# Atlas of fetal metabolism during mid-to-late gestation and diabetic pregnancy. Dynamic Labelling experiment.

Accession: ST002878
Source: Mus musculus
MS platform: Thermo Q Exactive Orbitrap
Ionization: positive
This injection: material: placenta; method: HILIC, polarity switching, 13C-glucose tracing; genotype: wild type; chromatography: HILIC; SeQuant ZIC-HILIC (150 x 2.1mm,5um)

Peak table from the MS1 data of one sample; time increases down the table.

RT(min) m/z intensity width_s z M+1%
0.18 318.899 3.7e4 53 - -
0.18 424.863 2.9e4 53 - -
0.18 402.881 2.8e4 50 - -
0.18 676.810 1.3e4 50 - -
0.18 594.801 6.8e3 40 - -
0.29 782.773 9.5e3 50 - -
0.29 762.764 3.8e3 27 - -
0.35 530.827 2.0e4 50 - -
0.35 720.773 1.2e4 47 - -
0.35 826.736 6.0e3 50 - -
0.35 623.827 3.1e3 27 - -
0.35 182.084 3.1e3 44 - -
0.40 508.846 1.7e4 47 - -
0.40 592.827 1.6e4 50 - -
0.40 605.791 7.4e3 47 - -
0.40 466.841 7.3e3 43 - -
0.40 88.040 3.7e3 74 - -
0.40 194.098 3.1e3 57 - -
0.46 421.173 2.8e3 13 - -
0.46 137.025 2.7e3 64 - -
0.51 614.809 1.8e4 50 - -
0.51 698.791 1.4e4 50 - -
0.51 99.044 3.5e3 63 - -
0.51 477.845 3.5e3 20 - -
0.51 255.231 3.3e3 47 - -
0.51 157.086 3.1e3 70 - -
0.56 570.846 1.1e4 53 - -
0.56 206.089 5.7e3 96 - -
0.56 552.389 4.6e3 43 - -
0.56 244.133 3.0e3 77 - -
0.56 510.397 2.7e3 17 - -
0.56 272.258 2.3e3 30 - -
0.62 530.407 3.1e3 27 - -
0.62 541.397 2.9e3 40 - -
0.62 258.936 2.8e3 77 - -
0.62 438.378 2.6e3 26 - -
0.62 253.179 2.4e3 37 - -
0.62 336.179 2.3e3 30 - -
0.68 103.087 3.4e3 50 - -
0.68 573.950 3.2e3 43 - -
